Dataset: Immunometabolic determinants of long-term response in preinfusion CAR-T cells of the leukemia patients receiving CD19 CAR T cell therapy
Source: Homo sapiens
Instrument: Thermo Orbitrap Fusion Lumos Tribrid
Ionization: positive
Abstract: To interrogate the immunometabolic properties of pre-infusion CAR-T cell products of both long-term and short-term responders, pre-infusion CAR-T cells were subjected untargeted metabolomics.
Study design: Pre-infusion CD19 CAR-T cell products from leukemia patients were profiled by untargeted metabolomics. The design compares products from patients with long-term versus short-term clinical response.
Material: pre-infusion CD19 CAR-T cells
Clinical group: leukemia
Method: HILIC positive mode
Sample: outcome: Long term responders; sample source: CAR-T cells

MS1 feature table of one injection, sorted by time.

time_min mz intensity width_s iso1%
0.04 112.0505 9.2e5 3 -
0.04 112.0869 9.0e5 6 -
0.04 151.0977 8.0e5 6 -
0.04 146.9804 7.4e5 46 -
0.04 126.1025 7.2e5 6 -
0.04 101.0345 6.0e5 5 -
0.04 138.1024 5.7e5 4 -
0.04 145.0972 4.5e5 7 -
0.04 76.0393 4.3e5 9 -
0.04 103.0866 4.3e5 9 -
0.04 119.0815 4.0e5 3 -
0.04 276.1958 2.7e5 46 -
0.04 155.9742 2.6e5 3 -
0.04 178.1227 2.5e5 29 -
0.04 377.2176 2.4e5 3 -
0.04 227.1279 2.1e5 3 -
0.04 214.9878 1.8e5 10 -
0.04 124.0393 1.6e5 30 -
0.04 154.0611 1.6e5 3 -
0.04 158.9725 1.5e5 6 -
0.04 206.1035 1.4e5 7 -
0.04 127.0753 1.4e5 10 -
0.04 187.1078 1.3e5 57 -
0.04 173.0920 1.2e5 12 -
0.04 376.2329 1.2e5 11 -
0.04 114.1025 1.2e5 5 -
0.04 75.0552 1.1e5 17 -
0.04 126.0549 1.1e5 20 -
0.04 168.0768 9.8e4 10 -
0.04 262.1649 9.4e4 5 -
0.05 111.0916 9.5e5 29 -
0.05 154.9773 3.9e5 15 -
0.05 537.8787 3.5e5 3 -
0.05 86.0838 3.0e5 10 -
0.05 230.1752 2.5e5 47 -
0.05 179.1180 2.0e5 59 -
0.05 84.0637 1.8e5 6 -
0.05 217.1047 1.8e5 28 -
0.05 158.0924 1.7e5 8 -
0.05 164.0567 1.7e5 7 -
0.05 127.1229 1.6e5 5 -
0.05 139.0975 1.5e5 5 -
0.05 162.1025 1.5e5 6 -
0.05 241.1193 1.4e5 26 -
0.05 186.1126 1.4e5 46 -
0.05 239.1279 1.4e5 16 -
0.05 334.1862 1.2e5 13 -
0.05 260.1494 1.2e5 13 -
0.05 180.0768 1.0e5 5 -
0.05 208.1192 9.9e4 7 -
0.05 167.0814 9.8e4 5 -
0.05 185.1173 9.4e4 5 -
0.06 102.1277 8.9e5 32 -
0.06 198.1489 5.7e5 48 -
0.06 212.1645 4.1e5 46 -
0.06 116.1069 3.7e5 53 -
0.06 269.0996 3.2e5 16 -
0.06 196.0039 2.7e5 17 -
0.06 290.1600 2.7e5 17 -
0.06 146.1540 2.5e5 9 -
0.06 169.1699 1.8e5 8 -
0.06 168.1019 1.7e5 12 -
0.06 135.0665 1.7e5 11 -
0.06 182.1540 1.6e5 8 -
0.06 242.1753 1.6e5 16 -
0.06 270.1461 1.5e5 7 -
0.06 227.1836 1.5e5 16 -
0.06 282.2791 1.5e5 3 -
0.06 215.1035 1.5e5 10 -
0.06 201.1234 1.5e5 49 -
0.06 281.9939 1.4e5 22 -
0.06 210.1602 1.4e5 29 -
0.06 71.0603 1.4e5 11 -
0.06 196.1445 1.3e5 11 -
0.06 254.1751 1.2e5 49 -
0.06 380.2279 1.2e5 8 -
0.06 80.1309 1.2e5 7 -
0.06 232.9982 1.2e5 17 -
0.06 316.1756 1.2e5 8 -
0.06 73.0396 1.1e5 18 -
0.06 138.0549 1.0e5 42 -
0.06 255.1592 1.0e5 3 -
0.06 194.1401 9.9e4 5 -
0.06 230.1396 9.7e4 46 -
0.07 109.0760 5.0e5 28 -
0.07 228.2324 4.7e5 20 -
0.07 154.0975 2.3e5 7 -
0.07 134.0712 2.3e5 11 -
0.07 199.9991 2.1e5 18 -
0.07 152.0819 1.8e5 11 -
0.07 186.9932 1.8e5 46 -
0.07 140.1181 1.7e5 6 -
0.07 214.1085 1.7e5 9 -
0.07 179.1292 1.7e5 7 -
0.07 220.1192 1.6e5 5 -
0.07 139.1229 1.6e5 15 -
0.07 191.1291 1.5e5 6 -
0.07 121.0760 1.4e5 7 -
0.07 128.1182 1.4e5 5 -
0.07 218.1399 1.3e5 12 -
0.07 187.0977 1.3e5 5 -
0.07 362.2175 1.2e5 36 -
0.07 279.2320 1.1e5 3 -
0.07 193.1084 1.1e5 6 -
0.07 364.2329 9.7e4 9 -
0.08 137.0821 4.6e5 7 -
0.08 101.1073 3.0e5 55 -
0.08 75.9948 2.2e5 12 -
0.08 182.0925 1.9e5 8 -
0.08 183.0878 1.7e5 6 -
0.08 167.1291 1.7e5 7 -
0.08 180.9817 1.6e5 13 -
0.08 169.1335 1.1e5 48 -
0.09 115.1229 2.3e5 18 -
0.09 150.0914 2.1e5 59 -
0.09 538.1636 1.4e5 17 -
0.10 178.1088 3.3e5 7 -
0.10 176.0931 3.2e5 7 -
0.10 217.1196 2.5e5 6 -
0.10 229.1196 2.1e5 11 -
0.10 206.1400 2.0e5 7 -
0.10 216.1241 2.0e5 7 -
0.10 258.1463 1.7e5 4 -
0.10 233.1517 1.5e5 8 -
0.10 228.1237 1.4e5 13 -
0.10 168.1131 1.3e5 32 -
0.10 137.1073 1.3e5 20 -
0.10 255.1351 1.2e5 5 -
0.10 269.1383 1.2e5 46 -
0.10 242.1393 1.1e5 5 -
0.10 257.1508 9.6e4 5 -
0.10 404.2275 9.6e4 7 -
0.10 198.1125 9.6e4 46 -
0.10 209.1033 9.5e4 5 -
0.10 225.1122 9.4e4 27 -
0.11 165.1134 4.9e5 6 -
0.11 138.1025 4.8e5 3 -
0.11 190.1088 4.7e5 7 -
0.11 153.1135 3.5e5 6 -
0.11 192.1244 3.2e5 7 -
0.11 204.1243 3.1e5 6 -
0.11 175.0978 3.0e5 6 -
0.11 231.1356 2.3e5 9 -
0.11 189.1135 1.9e5 9 -
0.11 256.1304 1.5e5 10 -
0.11 203.1034 1.4e5 15 -
0.11 152.1183 1.4e5 7 -
0.11 223.1189 1.1e5 7 -
0.12 169.0971 1.6e5 20 -
0.13 74.0983 3.5e5 3 -
0.13 136.0756 1.5e5 36 -
0.13 207.1592 9.8e4 7 -
0.14 132.1019 5.8e5 40 -
0.14 165.9828 2.0e5 46 -
0.14 339.3452 1.6e5 11 -
0.14 288.1809 9.4e4 9 -
0.15 168.9825 2.4e5 47 -
0.15 153.1023 1.2e5 48 -
0.16 226.1803 7.7e5 46 -
0.16 170.1175 6.1e5 54 -
0.16 136.1120 2.2e5 52 -
0.16 227.0093 1.3e5 45 -
0.16 204.1382 1.3e5 10 -
0.16 172.1332 1.3e5 48 -
0.16 147.0553 1.1e5 46 -
0.16 213.1484 1.1e5 42 -
0.16 340.2846 1.0e5 17 -
0.16 256.9160 1.0e5 12 -
0.16 161.0960 9.7e4 17 -
0.16 341.1955 9.5e4 14 -
0.17 169.9660 1.7e5 46 -
0.17 289.2568 1.6e5 45 -
0.17 193.0063 1.2e5 46 -
0.17 214.1227 1.2e5 46 -
0.17 352.1422 9.9e4 19 -
0.17 168.1383 9.6e4 7 -
0.18 104.0706 1.8e5 47 -
0.19 79.0416 1.1e5 15 -
0.19 253.0206 1.0e6 47 -
0.21 122.0999 1.4e5 8 -
0.21 269.1749 1.1e5 15 -
0.21 207.1492 1.1e5 13 -
0.21 167.9985 9.9e4 33 -
0.22 114.0913 8.8e5 9 -
0.22 126.9719 1.2e5 44 -
0.22 325.2011 1.2e5 46 -
0.22 346.2224 9.3e4 35 -
0.23 123.0998 9.9e5 15 -
0.23 210.0091 3.3e5 46 -
0.23 178.9863 3.2e5 46 -
0.23 435.1795 2.1e5 17 -
0.23 212.9914 1.5e5 24 -
0.23 200.1282 1.4e5 47 -
0.23 140.1181 1.4e5 4 -
0.23 164.1069 1.3e5 53 -
0.23 88.1121 1.3e5 46 -
0.23 179.1291 1.3e5 4 -
0.23 417.1689 1.2e5 12 -
0.23 156.1019 1.1e5 43 -
0.23 122.1017 1.1e5 15 -
